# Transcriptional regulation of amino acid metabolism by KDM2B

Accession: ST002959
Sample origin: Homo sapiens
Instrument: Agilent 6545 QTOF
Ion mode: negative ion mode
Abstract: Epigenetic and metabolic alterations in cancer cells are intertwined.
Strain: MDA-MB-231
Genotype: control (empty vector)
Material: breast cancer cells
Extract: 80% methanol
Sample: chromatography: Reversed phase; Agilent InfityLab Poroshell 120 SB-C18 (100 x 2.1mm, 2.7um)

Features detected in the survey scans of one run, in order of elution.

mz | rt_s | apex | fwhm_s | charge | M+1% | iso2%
296.889 | 91 | 1.3e5 | 8 | - | - | -
326.759 | 91 | 1.3e5 | 5 | - | - | -
234.869 | 91 | 1.0e5 | 6 | - | - | -
244.897 | 91 | 8.1e4 | 8 | - | - | -
280.827 | 91 | 7.6e4 | 6 | - | - | -
256.876 | 91 | 7.0e4 | 9 | - | - | -
324.763 | 91 | 6.6e4 | 6 | - | - | -
390.757 | 91 | 6.5e4 | 4 | - | - | -
356.846 | 91 | 5.5e4 | 6 | - | - | -
374.906 | 91 | 5.3e4 | 8 | - | - | -
384.935 | 91 | 5.2e4 | 8 | - | - | -
334.843 | 91 | 5.1e4 | 7 | - | - | -
359.168 | 91 | 5.1e4 | 4 | - | - | -
395.145 | 91 | 4.3e4 | 3 | - | - | -
338.786 | 91 | 4.0e4 | 4 | - | - | -
257.021 | 91 | 3.7e4 | 3 | - | - | -
302.856 | 91 | 3.6e4 | 6 | - | - | -
209.003 | 91 | 3.6e4 | 6 | - | - | -
226.816 | 91 | 3.5e4 | 5 | - | - | -
121.943 | 91 | 3.4e4 | 6 | - | - | -
231.098 | 91 | 2.5e5 | 4 | 1 | 12 | -
164.835 | 91 | 1.8e5 | 8 | - | - | -
194.058 | 91 | 1.4e5 | 4 | - | - | -
306.919 | 91 | 1.4e5 | 8 | - | - | -
298.887 | 91 | 1.2e5 | 8 | - | - | -
119.946 | 91 | 1.1e5 | 8 | - | - | -
506.155 | 91 | 1.0e5 | 4 | - | - | -
184.058 | 91 | 7.1e4 | 3 | - | - | -
289.058 | 91 | 6.8e4 | 4 | - | - | -
366.875 | 91 | 4.2e4 | 7 | - | - | -
242.078 | 91 | 3.9e4 | 4 | - | - | -
168.835 | 91 | 3.8e4 | 4 | - | - | -
290.088 | 91 | 3.7e4 | 4 | - | - | -
282.913 | 92 | 2.7e5 | 4 | - | - | -
284.910 | 92 | 1.6e5 | 4 | - | - | -
117.018 | 92 | 1.6e5 | 7 | - | - | -
240.928 | 92 | 1.5e5 | 7 | - | - | -
198.917 | 92 | 1.1e5 | 9 | - | - | -
292.943 | 92 | 9.9e4 | 4 | - | - | -
344.914 | 92 | 7.8e4 | 4 | - | - | -
335.000 | 92 | 7.7e4 | 3 | - | - | -
340.871 | 92 | 7.4e4 | 4 | - | - | -
249.972 | 92 | 6.8e4 | 6 | - | - | -
237.992 | 92 | 6.4e4 | 4 | - | - | -
290.903 | 92 | 6.1e4 | 7 | - | - | -
199.037 | 92 | 5.9e4 | 4 | - | - | -
342.869 | 92 | 5.6e4 | 5 | - | - | -
308.916 | 92 | 5.4e4 | 6 | - | - | -
254.926 | 92 | 5.0e4 | 8 | - | - | -
402.872 | 92 | 4.5e4 | 4 | - | - | -
695.975 | 92 | 4.5e4 | 4 | - | - | -
673.992 | 92 | 4.3e4 | 4 | - | - | -
356.982 | 92 | 4.2e4 | 3 | - | - | -
264.973 | 93 | 3.2e5 | 4 | - | - | -
213.001 | 93 | 2.1e5 | 4 | - | - | -
176.036 | 93 | 1.7e5 | 5 | - | - | -
173.005 | 93 | 1.6e5 | 8 | - | - | -
175.005 | 93 | 1.4e5 | 5 | - | - | -
313.017 | 93 | 1.1e5 | 4 | - | - | -
617.940 | 93 | 5.6e4 | 9 | - | - | -
260.931 | 93 | 5.3e4 | 4 | - | - | -
297.083 | 93 | 4.4e4 | 4 | - | - | -
302.971 | 93 | 4.0e4 | 4 | - | - | -
262.928 | 93 | 3.7e4 | 3 | - | - | -
492.077 | 93 | 1.8e5 | 3 | - | - | -
514.059 | 93 | 1.6e5 | 3 | - | - | -
232.944 | 93 | 1.5e5 | 10 | - | - | -
519.932 | 93 | 1.3e5 | 4 | - | - | -
217.119 | 93 | 1.3e5 | 4 | - | - | -
521.928 | 93 | 9.6e4 | 4 | - | - | -
178.999 | 93 | 8.1e4 | 8 | - | - | -
536.042 | 93 | 7.8e4 | 3 | - | - | -
875.035 | 93 | 7.1e4 | 4 | - | - | -
646.034 | 93 | 6.8e4 | 5 | - | - | -
853.053 | 93 | 6.3e4 | 3 | - | - | -
299.038 | 93 | 4.3e4 | 4 | - | - | -
198.034 | 93 | 4.0e4 | 4 | - | - | -
577.890 | 93 | 3.7e4 | 4 | - | - | -
668.017 | 93 | 3.7e4 | 4 | - | - | -
166.014 | 93 | 3.5e4 | 6 | - | - | -
466.014 | 94 | 2.4e5 | 4 | 1 | 13 | -
472.001 | 94 | 2.0e5 | 4 | 1 | 16 | -
382.032 | 94 | 1.9e5 | 4 | - | - | -
693.119 | 94 | 1.6e5 | 3 | - | - | -
523.973 | 94 | 1.1e5 | 3 | - | - | -
196.037 | 94 | 1.1e5 | 4 | - | - | -
715.100 | 94 | 1.0e5 | 3 | - | - | -
228.064 | 94 | 1.0e5 | 18 | - | - | -
683.151 | 94 | 1.0e5 | 4 | - | - | -
610.057 | 94 | 9.8e4 | 4 | - | - | -
160.060 | 94 | 6.3e4 | 5 | - | - | -
579.889 | 94 | 5.7e4 | 3 | - | - | -
897.014 | 94 | 5.6e4 | 4 | - | - | -
309.040 | 94 | 4.2e4 | 5 | - | - | -
525.970 | 94 | 3.9e4 | 3 | - | - | -
336.087 | 95 | 3.2e5 | 4 | 1 | 13 | -
170.943 | 95 | 3.0e5 | 10 | - | - | -
394.046 | 95 | 2.0e5 | 4 | 1 | 13 | -
567.915 | 95 | 1.3e5 | 11 | - | - | -
434.065 | 95 | 1.3e5 | 4 | - | - | -
142.050 | 95 | 1.3e5 | 6 | - | - | -
416.028 | 95 | 9.5e4 | 3 | - | - | -
384.030 | 95 | 6.8e4 | 4 | - | - | -
86.023 | 95 | 6.6e4 | 5 | - | - | -
456.046 | 95 | 5.8e4 | 4 | - | - | -
88.003 | 95 | 5.3e4 | 18 | - | - | -
372.064 | 95 | 5.1e4 | 4 | - | - | -
460.048 | 95 | 4.2e4 | 3 | - | - | -
252.904 | 95 | 3.5e4 | 4 | - | - | -
199.804 | 96 | 3.3e5 | 5 | - | - | -
176.055 | 96 | 2.7e5 | 4 | - | - | -
410.028 | 96 | 2.4e5 | 4 | - | - | -
248.039 | 96 | 1.9e5 | 4 | - | - | -
245.031 | 96 | 1.3e5 | 2 | - | - | -
316.947 | 96 | 1.1e5 | 8 | - | - | -
205.839 | 96 | 6.8e4 | 8 | - | - | -
201.801 | 96 | 6.3e4 | 5 | - | - | -
207.836 | 96 | 5.8e4 | 8 | - | - | -
219.009 | 96 | 5.4e4 | 4 | - | - | -
210.983 | 96 | 5.0e4 | 11 | - | - | -
193.815 | 96 | 4.8e4 | 7 | - | - | -
275.824 | 96 | 4.6e4 | 3 | - | - | -
247.027 | 96 | 3.8e4 | 3 | - | - | -
178.016 | 96 | 3.8e4 | 7 | - | - | -
311.037 | 96 | 3.7e4 | 3 | - | - | -
100.007 | 96 | 5.4e4 | 11 | - | - | -
548.096 | 96 | 4.8e4 | 4 | - | - | -
388.014 | 97 | 2.5e5 | 2 | - | - | -
835.057 | 97 | 2.3e5 | 3 | - | - | -
653.141 | 97 | 2.3e5 | 3 | - | - | -
964.208 | 98 | 2.7e5 | 3 | - | - | -
360.048 | 98 | 2.7e5 | 7 | - | - | -
733.119 | 98 | 2.4e5 | 3 | - | - | -
420.070 | 98 | 2.2e5 | 3 | - | - | -
206.066 | 98 | 2.1e5 | 3 | - | - | -
1096.269 | 98 | 1.6e5 | 3 | - | - | -
374.063 | 98 | 6.3e4 | 3 | - | - | -
931.237 | 98 | 2.9e5 | 4 | 2 | 81 | -
320.055 | 98 | 2.8e5 | 5 | - | - | -
484.019 | 98 | 2.4e5 | 6 | - | - | -
370.056 | 98 | 2.2e5 | 5 | - | - | -
611.144 | 98 | 2.1e5 | 3 | - | - | -
677.139 | 98 | 1.3e5 | 4 | - | - | -
713.116 | 98 | 1.3e5 | 6 | 1 | 53 | -
651.116 | 98 | 1.2e5 | 6 | - | - | -
321.063 | 98 | 1.1e5 | 5 | - | - | -
210.087 | 98 | 1.1e5 | 4 | - | - | -
1020.203 | 98 | 9.7e4 | 3 | - | - | -
160.006 | 98 | 9.6e4 | 3 | - | - | -
595.150 | 98 | 9.0e4 | 6 | - | - | -
274.104 | 98 | 8.4e4 | 5 | - | - | -
1018.220 | 98 | 8.0e4 | 5 | - | - | -
276.065 | 98 | 7.7e4 | 5 | - | - | -
337.082 | 98 | 7.5e4 | 5 | - | - | -
974.216 | 98 | 5.2e4 | 4 | - | - | -
952.231 | 99 | 2.6e5 | 3 | - | - | -
305.087 | 99 | 2.1e5 | 6 | - | - | -
866.661 | 99 | 1.7e5 | 4 | 1 | 53 | -
538.147 | 99 | 1.5e5 | 4 | - | - | -
1089.780 | 99 | 1.3e5 | 3 | 1 | 93 | -
661.146 | 99 | 1.3e5 | 4 | - | - | -
936.739 | 99 | 1.0e5 | 3 | - | - | -
891.129 | 99 | 8.4e4 | 3 | - | - | -
1098.256 | 100 | 3.2e5 | 3 | 2 | 68 | -
336.050 | 100 | 2.2e5 | 6 | - | - | -
228.098 | 100 | 1.4e5 | 3 | - | - | -
254.078 | 100 | 1.3e5 | 5 | - | - | -
94.993 | 100 | 1.2e5 | 3 | - | - | -
944.716 | 100 | 1.1e5 | 3 | 2 | 114 | -
88.039 | 100 | 9.7e4 | 4 | - | - | -
369.071 | 100 | 6.3e4 | 6 | - | - | -
242.077 | 100 | 6.1e4 | 3 | - | - | -
1109.247 | 100 | 9.4e4 | 3 | - | - | -
156.029 | 100 | 5.2e4 | 8 | - | - | -
122.023 | 100 | 4.9e4 | 17 | - | - | -
708.107 | 101 | 2.0e5 | 5 | - | - | -
172.029 | 101 | 1.7e5 | 6 | - | - | -
419.446 | 101 | 1.7e5 | 4 | - | - | -
506.156 | 101 | 1.1e5 | 3 | - | - | -
249.055 | 101 | 9.9e4 | 4 | - | - | -
662.604 | 101 | 9.8e4 | 3 | - | - | -
749.101 | 101 | 9.5e4 | 7 | - | - | -
692.114 | 101 | 9.3e4 | 5 | - | - | -
221.047 | 101 | 7.4e4 | 3 | - | - | -
710.080 | 101 | 7.2e4 | 6 | - | - | -
212.978 | 101 | 5.3e4 | 6 | - | - | -
730.092 | 102 | 2.8e5 | 3 | 1 | 27 | -
363.098 | 102 | 2.4e5 | 4 | - | - | -
418.091 | 102 | 2.2e5 | 4 | - | - | -
503.107 | 102 | 2.0e5 | 3 | - | - | -
760.077 | 102 | 1.8e5 | 3 | - | - | -
278.125 | 102 | 1.8e5 | 8 | - | - | -
752.134 | 102 | 1.7e5 | 3 | - | - | -
377.114 | 102 | 1.6e5 | 4 | - | - | -
555.116 | 102 | 1.4e5 | 3 | - | - | -
679.108 | 102 | 6.9e4 | 3 | - | - | -
744.128 | 102 | 6.6e4 | 4 | - | - | -
524.167 | 102 | 6.3e4 | 3 | - | - | -
774.116 | 102 | 6.0e4 | 3 | - | - | -
525.089 | 102 | 4.7e4 | 3 | - | - | -
